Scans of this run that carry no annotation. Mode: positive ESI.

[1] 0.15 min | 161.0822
(79.0294, 12)
(92.0495, 8)
(93.0448, 59)
(95.0603, 16)
(96.0444, 20)
(105.0700, 18)
(111.0551, 4)
(119.0604, 20)
(119.0853, 8)
(120.0557, 89)
(121.0635, 23)
(133.0647, 4)
(133.1013, 8)
(134.0715, 18)
(136.0508, 4)
(161.0822, 100)

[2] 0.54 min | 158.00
(78.9973, 14)
(97.0077, 39)
(106.9920, 59)
(125.0026, 100)

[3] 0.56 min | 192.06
(82.0140, 5)
(86.9928, 4)
(100.0244, 12)
(105.0034, 4)
(110.0088, 18)
(128.0193, 100)
(146.0299, 14)
(151.0354, 3)

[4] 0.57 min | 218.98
(84.9598, 2)
(116.9883, 1)
(134.9989, 3)
(144.9837, 1)
(153.0095, 1)
(162.9939, 4)
(172.9782, 3)
(182.9622, 1)
(190.9888, 18)
(194.9737, 1)
(195.9738, 2)
(200.9730, 17)
(213.9849, 1)
(218.9839, 100)

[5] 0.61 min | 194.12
(107.0491, 3)
(108.9610, 4)
(112.0062, 3)
(130.0167, 13)
(134.8867, 3)
(135.0441, 48)
(141.9706, 2)
(170.9734, 3)
(194.1176, 100)

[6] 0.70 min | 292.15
(162.0911, 28)
(192.1020, 29)
(230.1542, 26)
(232.1326, 47)
(246.1124, 39)
(246.1489, 40)
(248.1628, 18)
(256.1332, 31)
(274.1051, 44)
(274.1412, 100)
(275.1390, 44)

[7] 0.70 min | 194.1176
(85.0284, 1)
(96.9951, 1)
(105.0335, 2)
(107.0490, 2)
(127.0390, 2)
(134.0962, 1)
(134.8867, 2)
(135.0441, 27)
(148.1121, 2)
(170.9730, 1)
(176.0709, 2)
(176.1073, 12)
(194.1178, 100)

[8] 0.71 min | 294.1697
(234.1491, 1)
(248.1644, 1)
(276.1212, 2)
(276.1622, 2)
(294.1698, 100)

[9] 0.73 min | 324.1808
(252.1233, 1)
(260.1653, 1)
(264.1594, 1)
(278.1402, 1)
(280.1623, 1)
(280.1891, 2)
(306.1381, 1)
(306.1749, 2)
(324.1805, 100)

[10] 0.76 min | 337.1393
(111.0444, 1)
(156.0830, 1)
(246.0994, 3)
(273.1242, 2)
(275.1063, 1)
(275.1399, 4)
(277.1178, 1)
(291.1344, 2)
(293.1485, 2)
(301.1178, 9)
(319.1290, 25)
(319.1664, 5)
(320.1122, 1)
(337.1395, 100)

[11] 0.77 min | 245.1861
(96.0808, 7)
(114.0915, 78)
(132.1019, 25)
(144.0658, 3)
(181.0975, 3)
(203.1023, 5)
(226.8903, 2)
(227.1752, 16)
(228.1597, 78)
(245.1862, 100)

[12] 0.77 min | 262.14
(84.9598, 1)
(172.1115, 1)
(174.9371, 1)
(202.1217, 1)
(244.0970, 1)
(244.1329, 4)
(254.1309, 1)
(262.1437, 100)

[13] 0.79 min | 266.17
(84.9600, 19)
(91.0121, 8)
(118.9360, 9)
(128.9506, 36)
(138.1276, 35)
(139.0364, 8)
(196.7772, 10)
(196.9020, 10)
(198.1128, 14)
(206.1186, 15)
(214.9348, 11)
(220.0963, 9)
(236.7576, 10)
(242.9065, 44)
(242.9298, 32)
(248.0913, 100)
(248.1287, 38)
(248.1644, 18)

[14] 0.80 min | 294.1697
(84.8927, 1)
(151.8733, 1)
(153.0498, 2)
(276.1237, 1)
(276.1599, 2)
(294.1696, 100)

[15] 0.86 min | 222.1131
(91.0543, 11)
(118.0412, 2)
(119.0492, 38)
(135.0442, 11)
(163.0392, 9)
(178.1227, 35)
(204.1019, 1)
(222.1126, 100)

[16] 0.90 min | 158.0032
(78.9973, 13)
(97.0077, 36)
(106.9921, 54)
(125.0026, 100)

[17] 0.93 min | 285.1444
(97.0284, 3)
(116.0711, 1)
(124.0760, 1)
(145.1535, 1)
(179.1665, 1)
(197.0919, 11)
(224.1152, 4)
(225.1242, 6)
(226.1314, 3)
(239.1028, 8)
(239.1393, 6)
(252.1107, 10)
(253.1180, 1)
(267.1379, 1)
(270.1212, 16)
(273.8926, 1)
(274.9270, 1)
(285.1442, 100)

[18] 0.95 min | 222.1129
(84.9107, 1)
(88.0758, 1)
(91.0541, 5)
(99.0437, 1)
(118.0411, 1)
(118.0863, 2)
(118.9692, 1)
(119.0492, 13)
(127.0388, 3)
(135.0437, 5)
(138.8549, 1)
(145.0654, 1)
(146.0799, 1)
(162.0911, 1)
(163.0388, 4)
(163.0755, 2)
(164.0694, 1)
(176.0906, 1)
(176.1072, 1)
(178.1228, 15)
(190.1056, 1)
(204.0652, 1)
(204.1019, 8)
(204.1382, 2)
(222.1125, 100)

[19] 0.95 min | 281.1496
(107.0495, 1)
(136.0758, 1)
(189.0906, 1)
(203.1072, 1)
(245.1287, 23)
(257.9688, 1)
(263.0434, 1)
(263.1039, 2)
(263.1390, 20)
(279.3496, 1)
(281.1499, 100)

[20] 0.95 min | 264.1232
(85.0280, 1)
(150.1281, 1)
(160.1115, 1)
(176.1075, 1)
(200.1073, 1)
(202.1226, 1)
(218.1180, 4)
(220.1330, 1)
(222.1139, 2)
(234.0891, 1)
(246.1124, 11)
(246.1507, 1)
(264.1233, 100)

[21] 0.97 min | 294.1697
(77.9285, 1)
(230.1387, 4)
(234.1490, 1)
(276.1434, 4)
(294.1701, 100)

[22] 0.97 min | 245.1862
(96.0806, 7)
(97.0647, 3)
(111.0439, 3)
(111.0916, 8)
(114.0914, 87)
(132.1021, 21)
(167.0893, 3)
(185.0996, 5)
(201.0659, 3)
(227.0469, 4)
(227.1176, 3)
(227.1746, 14)
(228.1364, 3)
(228.1595, 75)
(245.1860, 100)

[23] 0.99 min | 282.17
(84.0811, 1)
(86.0970, 1)
(132.1022, 1)
(150.0925, 1)
(194.1191, 1)
(237.0880, 1)
(246.1333, 3)
(255.0326, 1)
(264.1631, 3)
(282.1715, 100)

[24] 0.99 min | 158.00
(78.9973, 13)
(97.0077, 35)
(106.9920, 58)
(125.0026, 100)

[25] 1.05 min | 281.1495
(87.0444, 1)
(95.0856, 1)
(97.0653, 1)
(133.1015, 1)
(138.0562, 1)
(161.0594, 1)
(219.0778, 1)
(235.0991, 1)
(237.1226, 1)
(245.1286, 23)
(257.9684, 1)
(263.1035, 5)
(263.1390, 22)
(269.9171, 1)
(281.1500, 100)

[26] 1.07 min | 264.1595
(190.1238, 1)
(218.1182, 1)
(246.1132, 4)
(246.1504, 1)
(264.1594, 100)

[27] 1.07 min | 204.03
(153.0161, 6)
(171.0266, 11)
(173.0061, 4)
(181.0109, 100)
(182.9902, 17)

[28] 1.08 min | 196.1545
(89.0596, 5)
(113.9637, 5)
(151.0968, 4)
(155.0116, 40)
(156.9909, 3)
(171.0265, 5)
(173.0222, 100)
(175.0016, 21)
(178.0275, 15)
(190.9855, 4)

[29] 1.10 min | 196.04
(89.0597, 6)
(90.0631, 3)
(113.9637, 4)
(153.0160, 3)
(155.0116, 35)
(156.9910, 4)
(171.0262, 6)
(172.9752, 3)
(173.0223, 100)
(175.0015, 22)
(178.0277, 17)
(190.9853, 6)
(196.0382, 48)

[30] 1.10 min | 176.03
(78.9974, 4)
(97.0076, 19)
(106.9920, 52)
(120.0808, 36)
(125.0026, 81)
(153.0159, 41)
(154.9951, 8)
(158.0030, 27)
(171.0265, 100)
(173.0058, 26)

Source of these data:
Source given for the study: environmental samples
Acquired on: Q Exactive
Material: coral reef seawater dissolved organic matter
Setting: coral reef
Extract: PPL solid phase extraction
Study: Coral Reef DOM - HRAMP
Tags: Coral reef, DOM, Dissolved Organic Matter, Environmental Metabolomics
